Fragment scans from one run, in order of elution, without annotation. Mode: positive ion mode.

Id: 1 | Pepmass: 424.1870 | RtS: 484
#mz | abundance
424.1856 | 1.000
290.1300 | 0.342
274.1330 | 0.162
272.1187 | 0.174
262.1330 | 0.055
$$$$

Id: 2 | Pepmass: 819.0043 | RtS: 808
#mz | abundance
819.0021 | 1.000
809.0146 | 0.097
786.3788 | 0.053
409.3047 | 0.459
365.2820 | 0.107
295.2451 | 0.077
294.2423 | 0.677
267.2478 | 0.068
266.2471 | 0.369
71.0722 | 0.047
70.0659 | 0.177
$$$$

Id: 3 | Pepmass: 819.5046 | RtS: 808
#mz | abundance
819.5051 | 1.000
808.5078 | 0.042
797.4811 | 0.029
502.3147 | 0.029
410.3094 | 0.053
409.3096 | 0.165
365.2803 | 0.054
295.2324 | 0.029
294.2431 | 0.393
266.2464 | 0.195
201.1356 | 0.033
70.0649 | 0.081
$$$$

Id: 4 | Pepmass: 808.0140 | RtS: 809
#mz | abundance
410.3092 | 0.128
409.3059 | 1.000
365.2806 | 0.197
295.2459 | 0.078
294.2430 | 0.644
267.2491 | 0.054
266.2476 | 0.349
70.0653 | 0.146
$$$$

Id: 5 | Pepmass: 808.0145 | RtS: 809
#mz | abundance
410.3087 | 0.140
409.3057 | 1.000
365.2794 | 0.110
295.2468 | 0.047
294.2435 | 0.491
266.2479 | 0.333
70.0649 | 0.084
$$$$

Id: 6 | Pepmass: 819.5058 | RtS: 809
#mz | abundance
819.5052 | 1.000
810.4398 | 0.032
808.5154 | 0.039
410.3069 | 0.033
409.3057 | 0.218
366.2827 | 0.045
365.2828 | 0.081
365.2517 | 0.033
295.2447 | 0.067
294.2431 | 0.462
267.2552 | 0.035
266.2477 | 0.266
201.1312 | 0.029
156.9567 | 0.045
152.0718 | 0.058
70.0654 | 0.127
$$$$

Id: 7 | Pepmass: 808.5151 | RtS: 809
#mz | abundance
410.3102 | 0.214
409.3056 | 1.000
365.2801 | 0.206
295.2493 | 0.058
294.2423 | 0.439
266.2463 | 0.357
70.0651 | 0.107
$$$$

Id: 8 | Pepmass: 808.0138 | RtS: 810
#mz | abundance
410.3079 | 0.123
409.3065 | 1.000
366.2898 | 0.054
365.2809 | 0.168
295.2429 | 0.043
294.2426 | 0.532
266.2467 | 0.408
152.0708 | 0.042
70.0657 | 0.176
$$$$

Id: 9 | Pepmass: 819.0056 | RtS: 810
#mz | abundance
819.0055 | 1.000
808.0131 | 0.045
797.4735 | 0.034
796.9963 | 0.031
410.3108 | 0.056
409.3051 | 0.322
366.2807 | 0.027
365.2812 | 0.066
308.2559 | 0.038
295.2442 | 0.062
294.2434 | 0.291
267.2456 | 0.041
266.2474 | 0.204
70.0652 | 0.078
$$$$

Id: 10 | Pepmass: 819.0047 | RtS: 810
#mz | abundance
819.0039 | 1.000
809.0171 | 0.041
808.5120 | 0.054
727.6577 | 0.040
410.3106 | 0.073
409.3058 | 0.501
365.2838 | 0.067
295.2470 | 0.065
294.2438 | 0.373
266.2484 | 0.178
70.0653 | 0.130
$$$$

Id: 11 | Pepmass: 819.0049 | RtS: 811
#mz | abundance
819.0051 | 1.000
807.9721 | 0.051
409.3042 | 0.266
366.2850 | 0.062
365.2805 | 0.076
295.2522 | 0.054
294.2427 | 0.421
266.2475 | 0.222
156.9546 | 0.081
70.0650 | 0.151
$$$$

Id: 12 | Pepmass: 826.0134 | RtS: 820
#mz | abundance
826.0108 | 1.000
816.0211 | 0.039
423.3220 | 0.316
379.2944 | 0.146
354.8982 | 0.048
308.2588 | 0.357
280.2622 | 0.260
70.0656 | 0.060
$$$$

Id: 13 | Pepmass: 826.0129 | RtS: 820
#mz | abundance
826.0120 | 1.000
815.5645 | 0.037
815.0267 | 0.036
424.3260 | 0.078
423.3204 | 0.388
379.2967 | 0.132
309.2626 | 0.058
308.2597 | 0.269
281.2704 | 0.032
280.2623 | 0.222
201.1371 | 0.044
156.9532 | 0.030
70.0652 | 0.062
$$$$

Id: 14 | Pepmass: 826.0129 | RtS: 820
#mz | abundance
826.0145 | 1.000
817.0202 | 0.024
816.0284 | 0.027
815.5202 | 0.047
815.0250 | 0.036
814.9759 | 0.028
424.3254 | 0.047
423.3216 | 0.324
379.2980 | 0.092
309.2607 | 0.035
308.2585 | 0.427
281.2614 | 0.024
280.2628 | 0.259
226.9555 | 0.023
90.9777 | 0.030
70.0654 | 0.087
$$$$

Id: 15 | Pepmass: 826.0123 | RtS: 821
#mz | abundance
826.0110 | 1.000
816.0314 | 0.024
815.5222 | 0.043
815.0173 | 0.029
814.9821 | 0.013
804.4675 | 0.014
424.3214 | 0.054
423.3222 | 0.240
396.3285 | 0.013
380.2977 | 0.013
379.2959 | 0.075
309.2557 | 0.020
308.2574 | 0.275
280.2622 | 0.150
201.1385 | 0.021
152.0701 | 0.022
70.0658 | 0.042
$$$$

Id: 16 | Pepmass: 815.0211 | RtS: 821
#mz | abundance
424.3264 | 0.170
423.3207 | 1.000
379.2965 | 0.171
309.2630 | 0.065
308.2587 | 0.581
280.2635 | 0.337
70.0651 | 0.146
$$$$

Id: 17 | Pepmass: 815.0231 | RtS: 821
#mz | abundance
424.3239 | 0.136
423.3199 | 1.000
379.2936 | 0.108
309.2622 | 0.056
308.2572 | 0.397
280.2630 | 0.238
70.0653 | 0.108
$$$$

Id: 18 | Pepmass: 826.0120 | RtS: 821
#mz | abundance
826.0112 | 1.000
816.0135 | 0.023
815.5186 | 0.043
815.0249 | 0.017
804.5197 | 0.020
663.3828 | 0.037
424.3252 | 0.058
423.3217 | 0.303
380.2948 | 0.018
379.2944 | 0.103
309.2593 | 0.037
308.2581 | 0.399
281.2695 | 0.027
280.2620 | 0.227
201.1372 | 0.017
98.0590 | 0.020
70.0657 | 0.059
$$$$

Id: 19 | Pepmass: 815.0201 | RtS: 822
#mz | abundance
424.3243 | 0.218
423.3215 | 1.000
379.2936 | 0.117
309.2620 | 0.063
308.2580 | 0.571
280.2624 | 0.314
70.0652 | 0.152
$$$$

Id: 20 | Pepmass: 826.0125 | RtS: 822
#mz | abundance
826.0112 | 1.000
816.0294 | 0.019
815.5245 | 0.045
815.0236 | 0.042
804.0020 | 0.019
424.3235 | 0.027
423.3208 | 0.195
379.2967 | 0.062
309.2610 | 0.018
308.2579 | 0.203
281.2697 | 0.029
280.2619 | 0.104
152.0718 | 0.016
98.0616 | 0.014
70.0660 | 0.026
$$$$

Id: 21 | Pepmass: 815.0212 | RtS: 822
#mz | abundance
424.3249 | 0.152
423.3205 | 1.000
379.2967 | 0.094
309.2626 | 0.076
308.2570 | 0.500
280.2621 | 0.359
70.0651 | 0.119
$$$$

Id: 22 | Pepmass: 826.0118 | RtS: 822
#mz | abundance
826.0110 | 1.000
816.0216 | 0.023
815.5246 | 0.028
815.0154 | 0.044
806.5258 | 0.025
756.3922 | 0.020
424.3241 | 0.027
423.3201 | 0.290
380.3135 | 0.021
379.2947 | 0.063
309.2662 | 0.031
308.2567 | 0.310
281.2696 | 0.039
280.2638 | 0.104
201.1373 | 0.025
152.0699 | 0.024
70.0650 | 0.072
$$$$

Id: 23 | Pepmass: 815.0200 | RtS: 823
#mz | abundance
502.2988 | 0.055
424.3281 | 0.135
423.3214 | 1.000
379.2953 | 0.144
309.2617 | 0.058
308.2588 | 0.871
281.2621 | 0.073
280.2631 | 0.417
152.0726 | 0.066
70.0658 | 0.252
$$$$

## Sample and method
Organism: Streptomyces sp. BRA-346
Instrument: ESI-qQTOF Impact II
Preparation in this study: Cultures 7 days at 28 C, ethyl acetate extraction; 2 ul injected on BEH C18 column, water/acetonitrile gradient with formic acid; Bruker Impact II QqTOF, positive mode, data-dependent MS/MS.
Study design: Streptomyces sp. BRA-346 was grown in four culture media (A1, TSB, TSBY, ISP2) to compare secondary metabolite production. Ethyl acetate extracts were analysed by UPLC-MS/MS, with medium-only controls and DMSO blanks. A1 was grown in two independent batches (C3 and C5).
Sample: method: positive mode UPLC-MS/MS; medium: TSB; extract: ethyl acetate crude extract
Dataset: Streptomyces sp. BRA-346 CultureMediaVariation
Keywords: Marine Bacteria, Epoxyketone peptides, Proteasome inhibitors, Lipopeptides, Metabolomics, NP3_MS_Workflow
